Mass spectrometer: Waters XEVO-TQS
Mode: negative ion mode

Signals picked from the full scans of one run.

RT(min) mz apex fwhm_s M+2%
0.31 249.100 1.3e6 16 -
0.40 135.655 1.5e6 24 -
0.40 157.231 1.3e6 26 -
0.44 170.419 1.3e6 21 -
0.53 120.738 1.4e6 18 -
0.57 146.603 1.6e6 24 -
0.57 136.104 1.5e6 53 -
0.57 264.913 1.3e6 18 -
0.62 267.282 1.7e6 21 -
0.62 216.386 1.6e6 45 -
0.62 134.439 1.4e6 16 -
0.62 99.546 9.9e5 24 -
0.66 256.718 1.7e6 21 -
0.66 159.280 1.5e6 29 -
0.66 135.079 1.3e6 29 -
0.70 194.684 1.6e6 26 -
0.70 292.889 1.4e6 24 -
0.70 422.328 1.3e6 26 -
0.75 336.996 1.6e6 18 -
0.84 94.936 1.1e6 13 -
0.88 151.661 1.7e6 124 -
0.88 498.375 1.5e6 74 -
0.88 93.336 1.4e6 24 -
0.88 265.297 1.4e6 26 -
0.92 118.881 1.5e6 37 -
0.92 249.100 1.2e6 24 -
0.97 61.451 1.6e6 26 -
0.97 151.533 1.5e6 21 -
1.01 252.941 1.7e6 26 -
1.01 121.058 1.3e6 32 -
1.10 170.548 1.7e6 18 -
1.10 267.089 1.6e6 71 -
1.10 173.236 1.5e6 18 -
1.10 161.008 1.4e6 24 -
1.10 124.195 1.0e6 18 -
1.14 269.074 1.7e6 45 -
1.14 92.695 1.7e6 42 -
1.14 284.438 1.6e6 26 -
1.14 632.348 9.1e5 13 -
1.19 170.932 1.6e6 40 -
1.19 156.719 1.5e6 24 -
1.19 160.688 1.1e6 18 -
1.23 135.847 1.6e6 40 -
1.23 92.631 1.6e6 16 -
1.23 233.031 1.5e6 40 -
1.23 157.167 1.4e6 32 -
1.23 119.009 1.4e6 32 -
1.23 135.079 1.2e6 26 -
1.23 479.619 1.1e6 13 -
1.23 119.201 9.8e5 24 -
1.27 147.244 1.7e6 29 -
1.27 88.598 1.7e6 21 -
1.27 135.911 1.5e6 71 -
1.27 240.778 1.4e6 18 -
1.27 244.043 1.0e6 21 -
1.27 269.138 8.6e5 18 -
1.32 232.903 1.5e6 32 -
1.32 134.695 1.4e6 18 -
1.32 478.851 1.2e6 26 -
1.32 127.652 9.0e5 13 -
1.36 89.238 1.5e6 16 -
1.36 266.449 1.4e6 16 -
1.36 125.924 1.4e6 42 -
1.36 152.301 1.4e6 50 -
1.45 233.160 1.7e6 53 -
1.45 479.299 1.6e6 61 -
1.49 240.970 1.5e6 32 -
1.49 498.631 1.2e6 26 -
1.54 233.224 1.7e6 24 -
1.54 187.065 1.5e6 18 -
1.54 265.233 1.4e6 29 -
1.54 157.039 1.3e6 18 -
1.58 160.880 1.3e6 42 -
1.58 200.829 1.1e6 29 -
1.63 479.555 1.7e6 40 -
1.63 88.662 1.7e6 61 -
1.63 269.010 1.6e6 45 -
1.63 169.139 1.6e6 21 -
1.63 498.311 1.3e6 21 -
1.63 158.639 1.3e6 21 -
1.63 249.164 1.2e6 32 -
1.67 89.238 1.6e6 16 -
1.67 120.994 1.1e6 18 -
1.67 186.937 1.0e6 24 -
1.71 284.118 1.6e6 13 -
1.71 267.410 1.4e6 21 -
1.71 267.025 1.2e6 42 -
1.71 267.346 1.0e6 29 -
1.76 232.967 1.6e6 53 -
1.76 241.098 1.5e6 42 -
1.76 201.022 1.4e6 50 -
1.76 478.979 1.2e6 53 -
1.76 151.533 1.1e6 37 -
1.76 200.958 1.1e6 18 -
1.76 576.532 1.1e6 26 -
1.76 248.972 1.1e6 26 -
1.76 226.950 9.8e5 18 -
1.85 232.839 1.5e6 32 -
1.85 479.491 1.2e6 18 -
1.85 240.906 1.1e6 26 -
